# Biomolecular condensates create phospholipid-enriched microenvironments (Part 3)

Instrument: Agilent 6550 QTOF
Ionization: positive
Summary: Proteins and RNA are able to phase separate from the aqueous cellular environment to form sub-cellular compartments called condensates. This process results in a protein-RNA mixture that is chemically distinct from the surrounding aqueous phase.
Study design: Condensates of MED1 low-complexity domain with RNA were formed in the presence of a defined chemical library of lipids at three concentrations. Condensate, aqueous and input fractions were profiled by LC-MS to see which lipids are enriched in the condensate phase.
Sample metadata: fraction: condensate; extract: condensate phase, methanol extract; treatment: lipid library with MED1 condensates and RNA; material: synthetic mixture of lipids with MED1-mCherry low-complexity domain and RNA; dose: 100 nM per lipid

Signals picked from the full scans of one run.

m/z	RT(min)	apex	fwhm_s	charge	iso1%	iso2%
561.488	2.41	9.1e3	5	-	-	-
346.310	2.41	8.9e3	8	-	-	-
649.407	2.41	8.2e3	4	-	-	-
317.057	2.42	3.9e4	41	-	-	-
589.519	2.42	3.6e4	13	1	42	-
424.450	2.42	3.2e4	6	-	-	-
452.482	2.42	2.4e4	5	-	-	-
771.514	2.42	1.7e4	7	1	47	-
419.256	2.42	1.7e4	8	-	-	-
318.279	2.42	1.6e4	9	-	-	-
675.424	2.42	1.6e4	8	-	-	-
195.135	2.42	1.4e4	13	-	-	-
267.191	2.42	1.3e4	8	-	-	-
332.293	2.42	1.3e4	10	-	-	-
216.159	2.42	1.3e4	35	-	-	-
744.576	2.42	1.3e4	21	-	-	-
334.273	2.42	1.1e4	9	-	-	-
173.089	2.42	1.1e4	17	-	-	-
761.535	2.42	1.0e4	6	-	-	-
503.457	2.42	9.5e3	4	-	-	-
245.137	2.42	8.4e3	13	-	-	-
206.153	2.42	8.3e3	10	-	-	-
357.300	2.42	8.3e3	7	-	-	-
232.205	2.42	8.3e3	5	-	-	-
173.056	2.42	8.2e3	11	-	-	-
241.145	2.42	7.9e3	10	-	-	-
351.324	2.42	6.9e3	8	-	-	-
326.377	2.44	3.6e4	6	-	-	-
206.190	2.44	3.3e4	12	-	-	-
591.533	2.44	1.4e4	7	-	-	-
320.257	2.44	1.4e4	8	-	-	-
308.187	2.44	1.4e4	9	-	-	-
257.173	2.44	1.3e4	7	-	-	-
285.134	2.44	1.3e4	38	-	-	-
735.518	2.44	1.2e4	6	-	-	-
264.233	2.44	1.2e4	7	-	-	-
292.265	2.44	1.2e4	8	-	-	-
278.249	2.44	9.8e3	8	-	-	-
877.662	2.44	9.7e3	12	-	-	-
306.278	2.44	9.4e3	5	-	-	-
